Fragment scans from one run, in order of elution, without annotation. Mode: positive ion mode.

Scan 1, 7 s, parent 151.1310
<peaks>
    135.1039 [100]
    134.0968 [36]
    151.1301 [20]
    136.1069 [12]
    120.0799 [10]
    137.1096 [3]
    122.0603 [3]
</peaks>

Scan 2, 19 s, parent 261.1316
<peaks>
    261.1284 [100]
    259.0389 [20]
    203.0531 [20]
    215.0418 [15]
    112.0247 [15]
    220.9981 [14]
    215.9767 [14]
    130.9976 [13]
    174.9907 [12]
    198.0809 [12]
    156.0313 [12]
    201.0498 [12]
    238.9429 [11]
    149.9514 [11]
    115.0380 [11]
    197.0850 [11]
    144.9947 [10]
    220.0347 [10]
    175.0196 [10]
    203.0186 [10]
    140.0176 [9]
    187.0218 [9]
    223.0472 [9]
    228.9651 [8]
    144.9587 [8]
    207.0223 [7]
    259.1652 [7]
    239.9777 [7]
    175.9661 [7]
    131.9629 [6]
    237.2662 [5]
</peaks>

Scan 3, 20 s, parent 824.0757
<peaks>
    203.0516 [100]
    644.0121 [77]
    645.0129 [23]
    622.0289 [17]
    602.0286 [16]
    546.8102 [15]
    510.0340 [14]
    422.9405 [12]
    685.9940 [12]
    686.6562 [12]
    738.2223 [12]
    646.0450 [12]
    205.0569 [11]
    565.4702 [11]
    217.1013 [10]
    575.7960 [10]
    203.0243 [10]
    389.0197 [10]
    643.8818 [10]
    558.1821 [10]
    530.9047 [9]
    723.9839 [9]
    201.0357 [9]
    524.9191 [9]
    567.9528 [9]
    666.1291 [9]
    758.9623 [9]
    762.0084 [9]
    645.8933 [9]
    741.9472 [9]
    627.7834 [8]
    686.1191 [8]
    705.9763 [8]
    745.9478 [8]
    221.0603 [7]
    503.9308 [7]
</peaks>

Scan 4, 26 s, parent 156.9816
<peaks>
    147.0119 [100]
    138.0089 [34]
    119.9955 [16]
    124.0071 [16]
    138.9717 [14]
    114.0220 [14]
    105.9993 [14]
    116.9262 [12]
    124.9997 [12]
    116.9778 [11]
    128.9865 [11]
    139.9657 [11]
    117.9312 [10]
    130.9657 [10]
    111.9805 [8]
    117.1307 [7]
    77.0200 [6]
    116.8788 [6]
    129.0010 [4]
</peaks>

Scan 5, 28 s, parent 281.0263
<peaks>
    162.9971 [100]
    181.0090 [49]
    263.0114 [41]
    235.0221 [26]
    163.9985 [22]
    245.0009 [20]
    170.0243 [17]
    174.9959 [16]
    133.0080 [14]
    147.0090 [14]
    213.0240 [14]
    245.1133 [14]
    101.0267 [13]
    183.9293 [13]
    156.0163 [12]
    144.9826 [12]
    217.0054 [12]
    113.9646 [12]
    153.0134 [12]
    169.0019 [12]
    233.0303 [12]
    279.0342 [11]
    119.0099 [11]
    161.0024 [11]
    187.0237 [11]
    238.9613 [11]
    279.0858 [11]
    134.9999 [10]
    279.1870 [10]
    172.9536 [10]
    180.9080 [10]
    240.9837 [10]
    160.9670 [10]
    261.0316 [10]
    182.9131 [10]
    234.0643 [9]
</peaks>

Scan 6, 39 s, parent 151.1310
<peaks>
    135.1036 [100]
    134.0960 [62]
    151.1311 [13]
    136.1074 [13]
    120.0800 [9]
    132.0049 [6]
    91.0540 [4]
    108.0810 [4]
    94.0618 [4]
    105.0099 [4]
    148.1170 [4]
    121.0901 [4]
    128.0216 [4]
    107.0716 [4]
    117.0704 [3]
    136.0776 [3]
    90.0465 [3]
    122.0868 [3]
    119.0273 [3]
</peaks>

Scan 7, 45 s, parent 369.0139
<peaks>
    340.9931 [100]
    349.0145 [87]
    351.2600 [77]
    330.9798 [76]
    337.3901 [76]
    317.9992 [74]
    149.1336 [73]
    240.9405 [73]
    315.0003 [71]
    334.9198 [69]
    339.0040 [69]
    342.9945 [69]
    324.2402 [68]
    308.9857 [67]
    348.0967 [67]
    329.0816 [64]
    326.9694 [62]
    215.1819 [61]
    247.9413 [56]
    330.2343 [56]
    245.9304 [55]
    344.7112 [55]
    353.0228 [55]
    186.9647 [52]
</peaks>

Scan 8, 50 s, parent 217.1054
<peaks>
    217.1039 [100]
    178.9992 [20]
    156.0711 [20]
    105.0345 [20]
    192.1349 [19]
    99.9534 [17]
    193.0021 [17]
    200.1393 [16]
    195.0563 [16]
    207.0222 [16]
    147.9451 [14]
    130.9338 [14]
    176.9998 [14]
    174.9959 [12]
    212.0260 [11]
    187.0000 [7]
</peaks>

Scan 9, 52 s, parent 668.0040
<peaks>
    622.0292 [100]
    623.0282 [44]
    645.1294 [17]
    552.9093 [13]
    542.0038 [12]
    641.0062 [12]
    359.2195 [12]
    528.4996 [11]
    355.8628 [11]
    477.0000 [11]
    603.1716 [11]
    540.0411 [10]
    495.4424 [10]
    572.8528 [10]
    307.0786 [10]
    413.9798 [10]
    519.9968 [9]
    269.9275 [9]
    540.9850 [9]
    559.0096 [9]
    589.0949 [9]
    449.8228 [9]
    268.9866 [9]
    468.9399 [9]
    331.9580 [8]
    514.8497 [8]
    565.8864 [8]
    449.9114 [8]
    450.8533 [7]
    629.0052 [7]
    482.7842 [6]
    618.5474 [6]
    624.1382 [6]
    296.1947 [6]
    623.6499 [5]
</peaks>

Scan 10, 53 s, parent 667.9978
<peaks>
    622.0206 [100]
    623.0222 [12]
    416.4820 [12]
    540.0014 [12]
    284.9526 [10]
    666.1904 [10]
    435.9227 [10]
    310.9058 [9]
    540.9990 [9]
    352.8919 [8]
    525.0876 [8]
    557.9945 [8]
    418.9102 [8]
    475.9650 [8]
    395.9705 [8]
    486.8683 [8]
    517.9884 [7]
    602.9028 [7]
    478.9656 [7]
    511.1220 [7]
    588.3417 [7]
    658.7426 [7]
    477.9861 [7]
    622.1908 [7]
    624.0339 [7]
    564.8265 [6]
    620.0432 [6]
    458.9052 [6]
    479.0004 [6]
    353.9245 [5]
    628.5712 [5]
    590.8981 [4]
</peaks>

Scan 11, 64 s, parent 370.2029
<peaks>
    349.0053 [100]
    339.9886 [93]
    338.9969 [69]
    348.0077 [66]
    251.9213 [60]
    329.9547 [59]
    225.9366 [56]
    331.2260 [53]
    301.0992 [53]
    256.9337 [52]
    192.0053 [50]
    185.0078 [48]
    346.0724 [48]
    212.9079 [47]
    288.9882 [47]
    330.9870 [47]
    359.2451 [47]
    120.9807 [45]
</peaks>

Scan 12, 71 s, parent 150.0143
<peaks>
    135.1036 [100]
    134.0955 [27]
    136.1097 [21]
    106.0650 [19]
    132.0038 [15]
    139.0045 [8]
    110.0159 [8]
    150.0124 [7]
    105.9605 [6]
    122.0998 [5]
    120.0780 [5]
    119.0730 [5]
    94.0310 [5]
    107.0841 [4]
    133.0075 [3]
    132.0567 [3]
</peaks>

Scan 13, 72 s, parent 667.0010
<peaks>
    622.0259 [100]
    623.0324 [37]
    186.9566 [13]
    558.0181 [12]
    455.9852 [12]
    536.2973 [12]
    413.9720 [11]
    125.9919 [10]
    283.1182 [10]
    640.9966 [10]
    373.9540 [9]
    540.0038 [9]
    588.9457 [9]
    278.9378 [9]
    289.9296 [9]
    423.8538 [9]
    605.4323 [8]
    290.9200 [8]
    359.1745 [8]
    401.2714 [8]
    436.9707 [8]
    495.9966 [8]
    309.9522 [8]
    598.7762 [7]
    608.8503 [7]
    475.9914 [6]
    622.1118 [6]
    269.9343 [6]
    415.9748 [6]
    379.2800 [6]
    531.8958 [6]
    596.7521 [6]
    477.9773 [5]
    267.0157 [5]
    445.8937 [5]
</peaks>

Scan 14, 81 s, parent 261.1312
<peaks>
    261.1302 [100]
    197.0180 [14]
    120.0348 [14]
    105.9625 [13]
    199.9705 [13]
    197.9745 [13]
    176.0031 [13]
    180.9830 [13]
    220.9255 [13]
    141.0013 [12]
    138.9693 [12]
    157.9814 [11]
    177.1243 [11]
    238.9645 [11]
    135.0789 [11]
    169.9932 [9]
    171.0301 [9]
    227.8853 [9]
    182.9078 [8]
    120.9326 [7]
    197.9269 [5]
</peaks>

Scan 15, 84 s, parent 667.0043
<peaks>
    622.0281 [100]
    623.0344 [17]
    593.0967 [11]
    475.9999 [10]
    457.9873 [10]
    289.9363 [10]
    467.9193 [9]
    390.9336 [8]
    423.9274 [8]
    658.4977 [8]
    624.0292 [8]
    391.9810 [8]
    554.9847 [8]
    269.9930 [8]
    274.9304 [7]
    621.4963 [7]
    625.6858 [7]
    540.0131 [7]
    624.4667 [7]
    601.0184 [7]
    361.9444 [7]
    621.3723 [7]
    443.7654 [6]
    554.8300 [6]
    624.8249 [6]
    542.0134 [6]
    640.9864 [6]
    353.9583 [6]
    526.9684 [5]
    396.0103 [5]
</peaks>

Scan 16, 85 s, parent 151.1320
<peaks>
    135.1034 [100]
    134.0939 [29]
    151.1314 [27]
    120.0832 [18]
    136.1048 [15]
    105.0610 [10]
    148.1088 [9]
    110.0060 [9]
    132.0060 [7]
    115.0551 [7]
    119.0664 [7]
    122.0953 [7]
    134.9448 [7]
    122.0579 [6]
    104.0070 [5]
</peaks>

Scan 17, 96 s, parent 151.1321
<peaks>
    135.1027 [100]
    134.0980 [59]
    132.0022 [30]
    136.1104 [27]
    120.0812 [22]
    106.0629 [14]
    136.1496 [14]
    149.1215 [14]
    151.1307 [13]
    112.0142 [12]
    100.9528 [11]
    107.9590 [11]
    148.1122 [11]
    110.0117 [9]
    135.1336 [7]
    131.9766 [6]
</peaks>

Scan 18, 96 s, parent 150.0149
<peaks>
    135.1035 [100]
    134.0945 [36]
    136.1009 [10]
    150.0132 [10]
    120.0799 [10]
    122.0975 [9]
    135.9337 [9]
    130.9612 [8]
    130.0041 [8]
    132.0043 [8]
    124.0160 [7]
    121.0924 [7]
    110.9740 [7]
    137.0288 [7]
    138.0909 [7]
    136.1752 [6]
</peaks>

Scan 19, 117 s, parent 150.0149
<peaks>
    135.1043 [100]
    134.0951 [35]
    136.1057 [15]
    120.0805 [9]
    150.0144 [9]
    133.9640 [8]
    105.0773 [8]
    124.0212 [8]
    122.0799 [8]
    106.0629 [7]
    132.0051 [7]
    133.0098 [6]
    121.0858 [6]
</peaks>

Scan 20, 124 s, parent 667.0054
<peaks>
    622.0237 [100]
    623.0300 [28]
    650.0018 [13]
    421.9138 [12]
    291.9732 [12]
    441.9019 [10]
    477.0166 [10]
    519.0038 [10]
    375.2174 [9]
    624.0541 [9]
    540.0138 [8]
    390.9730 [8]
    578.8947 [8]
    460.5056 [8]
    532.2767 [8]
    262.1342 [7]
    635.9276 [7]
    625.9846 [7]
    637.9619 [7]
    647.2242 [7]
    513.9518 [6]
    492.8723 [6]
    628.8460 [5]
    651.1185 [5]
    556.8570 [5]
    622.8019 [5]
</peaks>

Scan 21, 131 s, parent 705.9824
<peaks>
    644.0106 [100]
    645.0024 [40]
    582.0281 [18]
    602.0269 [15]
    166.0182 [14]
    665.9493 [13]
    622.0251 [12]
    538.0407 [12]
    646.0629 [11]
    495.9522 [11]
    418.5154 [10]
    590.5259 [10]
    646.0165 [10]
    628.0925 [9]
    319.9008 [9]
    375.9578 [9]
    579.9868 [9]
    248.9358 [9]
    271.9554 [9]
    562.0138 [9]
    617.9688 [9]
    658.1198 [9]
    690.0254 [8]
    512.9551 [8]
    603.0203 [8]
    611.8936 [8]
    622.1761 [8]
    519.9880 [8]
    581.9960 [8]
    455.9897 [8]
    579.1963 [8]
    661.2737 [8]
    680.8848 [8]
    359.9707 [7]
    395.9588 [7]
    477.9885 [7]
</peaks>

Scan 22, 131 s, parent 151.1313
<peaks>
    135.1036 [100]
    134.0952 [36]
    151.1310 [35]
    136.1078 [19]
    103.0573 [15]
    107.0573 [14]
    132.0764 [14]
    132.0066 [14]
    120.9983 [13]
    139.0572 [13]
    134.9402 [12]
    128.0172 [11]
    88.0147 [9]
    104.0090 [9]
    148.1147 [9]
    141.1337 [8]
    134.0585 [7]
    110.0076 [6]
    108.9019 [6]
</peaks>

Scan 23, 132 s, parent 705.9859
<peaks>
    644.0042 [100]
    602.0243 [29]
    705.9783 [27]
    582.0159 [17]
    543.0006 [16]
    593.9693 [14]
    609.2674 [14]
    435.9892 [13]
    188.0084 [12]
    518.0202 [12]
    665.9337 [12]
    573.9348 [11]
    622.0276 [11]
    485.8896 [11]
    270.0028 [11]
    446.0195 [11]
    540.0089 [11]
    646.0198 [10]
    265.9467 [9]
    538.0637 [9]
    614.0220 [9]
    520.0060 [9]
    577.7841 [9]
    689.9966 [9]
    499.9934 [8]
    623.0300 [8]
    375.2172 [8]
    398.9702 [8]
    501.8910 [8]
    517.9885 [8]
    645.0169 [8]
    327.8806 [7]
    539.9766 [7]
    619.9788 [7]
    560.9736 [7]
    606.3726 [7]
</peaks>

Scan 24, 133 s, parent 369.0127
<peaks>
    339.0068 [100]
    349.0016 [99]
    212.9485 [96]
    229.9177 [90]
    235.0885 [90]
    340.0052 [90]
    362.6830 [89]
    100.9728 [87]
    165.1474 [86]
    355.9492 [83]
    361.0173 [83]
    114.9889 [80]
    291.9901 [80]
    311.9489 [79]
    333.8972 [79]
    345.8910 [79]
    247.9333 [76]
    306.2318 [76]
    359.2498 [76]
    323.2125 [74]
    328.9878 [74]
    347.9987 [74]
    287.9403 [73]
    233.0121 [71]
    242.1066 [71]
</peaks>

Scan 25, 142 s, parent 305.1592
<peaks>
    305.1582 [100]
    285.2283 [15]
    156.9849 [13]
    247.8912 [12]
    237.1314 [12]
    231.2020 [11]
    281.0090 [11]
    175.1487 [11]
    220.9508 [11]
    184.9673 [10]
    245.8899 [10]
    267.9954 [9]
    212.9922 [8]
    280.9423 [8]
    184.8915 [8]
    263.0306 [8]
    140.9328 [7]
    187.9538 [6]
</peaks>

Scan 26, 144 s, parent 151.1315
<peaks>
    135.1031 [100]
    134.0954 [66]
    151.1323 [34]
    136.1105 [25]
    132.0023 [14]
    114.9881 [10]
    129.0189 [10]
    112.9535 [9]
    111.0076 [8]
    120.0781 [8]
    105.9686 [8]
    128.9827 [7]
    122.0271 [5]
</peaks>

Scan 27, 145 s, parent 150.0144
<peaks>
    135.1036 [100]
    134.0961 [65]
    136.1077 [22]
    108.0810 [21]
    132.0017 [17]
    113.9412 [12]
    120.0718 [10]
    137.9716 [10]
    122.0183 [9]
    130.9634 [9]
    115.0529 [9]
    131.0067 [9]
    128.9917 [8]
</peaks>

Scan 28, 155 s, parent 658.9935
<peaks>
    563.4843 [100]
    368.9255 [88]
    301.0026 [86]
    602.0149 [86]
    474.9541 [68]
    552.9003 [66]
    615.1718 [64]
    641.0045 [64]
    649.9865 [61]
    436.1432 [59]
    503.1760 [59]
    536.4724 [58]
    582.0256 [58]
    639.1084 [55]
    643.9879 [54]
    495.2522 [49]
    584.7753 [49]
    583.8804 [45]
    613.9433 [43]
    565.8726 [41]
    656.2169 [37]
    601.9604 [34]
    653.5074 [30]
</peaks>

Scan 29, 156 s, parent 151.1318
<peaks>
    135.1036 [100]
    134.0956 [34]
    136.1061 [14]
    132.0034 [14]
    120.0818 [12]
    106.0629 [10]
    151.1317 [10]
    115.0530 [8]
    148.1098 [7]
    118.9839 [6]
    94.0646 [6]
    121.0815 [5]
    91.9221 [4]
    116.9284 [4]
    84.8839 [4]
</peaks>

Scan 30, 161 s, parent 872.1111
<peaks>
    644.0055 [100]
    645.0187 [15]
    251.0821 [15]
    329.8982 [11]
    539.3802 [10]
    812.1744 [10]
    434.0757 [10]
    399.9925 [9]
    622.0322 [9]
    612.9327 [8]
    664.4761 [8]
    597.8803 [7]
    524.8506 [7]
    307.9477 [6]
    824.9744 [6]
    809.5505 [6]
    711.8314 [6]
    845.9241 [6]
    749.9808 [6]
    866.7147 [6]
    708.8928 [5]
    777.9678 [5]
    249.0268 [5]
    746.9482 [5]
    648.0395 [5]
    649.3574 [5]
    757.1814 [5]
    636.2086 [5]
    646.0204 [5]
    541.9949 [5]
    790.9273 [5]
    815.9561 [4]
    602.0385 [4]
    700.8878 [4]
    252.0929 [4]
    269.1010 [4]
</peaks>

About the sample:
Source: Actinomyces sp. XH001
Mass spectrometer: maXis
Preparation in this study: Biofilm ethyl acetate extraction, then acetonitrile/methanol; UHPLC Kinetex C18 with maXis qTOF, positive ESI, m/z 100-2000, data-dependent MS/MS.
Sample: material: biofilm extract
Study: LCMS data from oral isolates during in vitro metabolism of sugar and lactate
Keywords: oral bacteria
